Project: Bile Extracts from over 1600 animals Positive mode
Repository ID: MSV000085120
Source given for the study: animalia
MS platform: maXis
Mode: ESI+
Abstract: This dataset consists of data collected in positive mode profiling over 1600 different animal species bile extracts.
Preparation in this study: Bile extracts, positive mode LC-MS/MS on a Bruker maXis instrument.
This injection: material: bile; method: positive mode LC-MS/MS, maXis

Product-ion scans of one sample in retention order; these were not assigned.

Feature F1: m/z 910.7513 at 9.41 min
128.1408:3 290.2138:15 308.2136:3 603.5364:6 628.4997:12 629.4930:8 646.5014:6 647.5024:4 906.6371:4 907.6443:5 907.7589:12 908.6149:3 908.7259:9 910.7546:100

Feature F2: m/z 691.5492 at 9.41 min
147.1142:3 184.0668:4 351.2437:6 379.2852:3 435.3121:4 614.4753:4 631.4996:3 688.5157:4 688.5519:3 689.3372:3 689.3831:5 689.4313:8 689.5340:51 691.5430:100

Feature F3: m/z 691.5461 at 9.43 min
313.2704:1 349.2363:2 351.2546:4 379.2758:7 380.2866:2 435.3101:4 436.3008:2 631.4980:1 672.5919:1 688.4974:2 688.5549:3 689.3815:3 689.5269:26 691.5498:100

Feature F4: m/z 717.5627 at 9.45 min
114.0555:1 175.1560:1 339.2898:2 362.2487:2 377.2287:2 377.2732:4 379.2817:8 380.2929:3 435.2772:2 437.3085:1 714.5265:3 715.5026:4 715.5505:6 717.5624:100

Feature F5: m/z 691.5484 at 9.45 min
151.1024:2 184.0764:2 324.1346:2 351.2477:3 379.2833:10 380.2787:5 407.2725:2 435.3010:3 688.4830:2 688.5200:3 688.5684:3 689.3625:2 689.5205:15 691.5466:100

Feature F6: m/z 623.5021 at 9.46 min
95.0885:23 119.0846:24 133.1028:41 163.1501:24 289.9380:23 339.2839:65 413.9711:32 415.9702:31 475.9784:23 477.9901:50 478.9866:28 540.0048:100 558.0142:36 623.5067:39

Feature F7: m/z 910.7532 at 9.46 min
290.2133:18 308.2258:9 603.5142:8 605.5474:5 628.4916:11 629.4539:5 629.5073:6 646.5198:5 906.7213:4 907.6520:5 907.7333:9 908.5988:5 908.7537:9 910.7516:100

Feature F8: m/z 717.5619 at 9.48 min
274.1486:1 339.2901:1 359.2741:1 362.2260:1 377.2626:1 379.2805:10 380.2865:2 435.3038:2 436.3047:1 657.5018:2 714.5450:1 715.4353:1 715.5447:3 717.5640:100

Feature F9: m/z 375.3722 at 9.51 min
96.0698:3 122.0758:3 135.0904:4 138.1107:3 150.1132:7 151.1195:6 164.1603:4 165.1411:17 166.1433:6 178.1398:3 304.2865:3 319.2774:3 319.3167:9 375.3697:100

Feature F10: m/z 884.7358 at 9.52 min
112.0879:8 258.1519:9 262.1776:17 290.2162:17 577.4957:10 578.5173:10 618.4827:11 628.4670:10 880.7032:13 881.6377:12 881.7195:26 882.6435:26 882.7253:41 884.7255:100

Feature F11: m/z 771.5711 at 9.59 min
243.1419:3 341.2021:6 401.2551:4 433.2897:3 442.3182:4 462.2806:4 489.3246:3 639.4738:3 679.4947:4 711.5203:9 712.5300:5 768.5323:4 769.5156:4 771.5746:100

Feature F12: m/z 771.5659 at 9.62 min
162.1378:4 313.1775:6 341.2119:6 373.2338:5 405.1721:6 433.2893:13 489.3275:4 517.3239:6 630.4934:4 639.5023:6 711.5218:10 769.5240:5 769.5679:6 771.5762:100

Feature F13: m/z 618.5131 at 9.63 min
135.1188:16 261.2272:16 335.2546:51 363.2658:26 363.2838:27 477.9869:16 539.9094:17 540.0106:76 558.0018:26 575.4819:16 599.5129:30 615.4958:33 616.5066:28 618.5171:100

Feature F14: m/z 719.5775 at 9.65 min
351.1257:5 352.2729:5 379.2708:15 380.2765:5 380.2990:8 381.2963:12 433.3082:5 435.3056:10 437.3188:8 460.3403:7 716.5534:15 717.4453:13 717.5680:100 719.5760:99

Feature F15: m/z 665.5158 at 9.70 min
173.1153:3 199.1181:4 264.2688:4 330.2317:3 332.2472:4 378.2431:3 381.2499:4 458.3424:3 621.4711:4 662.4785:8 662.5274:6 662.5579:9 663.5096:13 665.5105:100

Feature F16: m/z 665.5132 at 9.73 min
383.1325:16 439.1538:9 439.2005:35 440.2107:13 495.2661:100 496.2723:37 497.2697:11 551.3262:58 552.3332:34 553.3273:11 607.3618:15 607.3945:17 608.3918:11 663.4470:8

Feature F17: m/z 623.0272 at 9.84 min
224.1646:27 245.8825:27 351.9561:42 352.9414:28 393.9645:62 413.9904:50 414.9793:33 415.9761:48 455.9793:40 477.9722:46 478.9902:28 539.9216:28 540.0054:100 558.0114:69

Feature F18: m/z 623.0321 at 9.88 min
245.0371:24 340.3534:30 354.9413:25 373.9793:25 413.9733:37 415.9689:24 455.9966:39 475.9151:24 475.9926:41 477.9924:40 478.9759:27 539.9213:39 539.9990:100 558.0231:30

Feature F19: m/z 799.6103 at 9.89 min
235.1258:3 282.2634:3 313.2731:3 461.3088:7 603.5401:3 631.4193:3 657.5007:4 659.5150:3 679.4584:4 739.4839:3 739.5316:9 740.5421:6 797.5937:3 799.6111:100

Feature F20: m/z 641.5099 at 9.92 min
95.0911:6 131.0942:6 135.1304:6 341.3073:7 359.2479:9 639.4273:9 641.5113:100

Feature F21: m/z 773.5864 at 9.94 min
313.2757:29 341.2043:67 461.2598:27 461.3266:53 462.3364:25 491.3176:24 517.3362:35 518.3182:36 713.4662:26 713.5162:36 714.5410:29 770.5555:25 770.6085:29 771.5660:100

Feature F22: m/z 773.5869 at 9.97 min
123.1026:7 135.1183:6 221.0771:11 369.3597:6 461.2711:7 461.3225:8 489.3135:7 517.3052:7 517.3497:14 713.5334:11 714.5463:9 770.5438:10 771.5774:49 773.5829:100

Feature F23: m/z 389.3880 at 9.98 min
149.1067:6 151.1251:17 178.1474:5 179.1485:9 291.2825:6 318.2607:5 319.3155:7 333.3190:22 334.3351:4 389.3890:100

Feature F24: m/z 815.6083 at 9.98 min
135.1168:6 137.0937:6 171.0766:11 192.1056:8 202.0852:6 211.0614:6 213.0678:6 237.0735:10 239.0871:54 240.0978:7 533.3433:17 559.3615:6 813.5944:21 815.6024:100

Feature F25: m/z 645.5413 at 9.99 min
131.0282:7 171.1213:11 237.1332:7 264.2701:13 321.2444:12 361.2710:23 363.2867:51 364.2847:17 367.2545:6 603.4805:8 642.5081:21 643.4630:13 643.5293:31 645.5338:100

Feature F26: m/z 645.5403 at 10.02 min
264.2403:5 264.2735:8 265.2585:3 282.2729:6 319.2054:7 321.2367:5 361.2672:23 362.2780:8 363.2833:36 364.2878:11 642.5023:7 643.4418:8 643.5235:31 645.5369:100

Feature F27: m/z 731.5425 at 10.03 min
155.0298:6 449.2840:24 450.2963:4 453.3167:3 475.3068:17 476.2852:5 476.3080:6 577.4722:6 577.5220:11 578.5192:6 599.4777:13 600.4941:7 729.5485:5 731.5385:100

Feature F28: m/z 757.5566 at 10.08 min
155.0315:9 182.0810:5 210.1120:4 211.0949:5 265.2506:4 475.2991:26 476.3007:7 505.3529:4 603.5300:11 604.5417:6 625.4947:10 626.4969:4 626.5348:4 757.5587:100

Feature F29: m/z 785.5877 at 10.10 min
209.0680:6 211.0971:16 502.3560:6 503.3273:7 504.3313:9 529.3439:9 530.3666:8 531.3146:9 531.3578:28 575.5089:7 597.5001:8 617.4380:7 783.5831:13 785.5932:100

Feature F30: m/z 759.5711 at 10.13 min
154.0455:7 183.0614:19 474.3152:8 475.2999:11 477.3146:7 503.3287:16 504.3182:5 577.5126:8 578.5228:5 599.4996:7 693.5380:6 756.5830:11 757.5510:30 759.5768:100
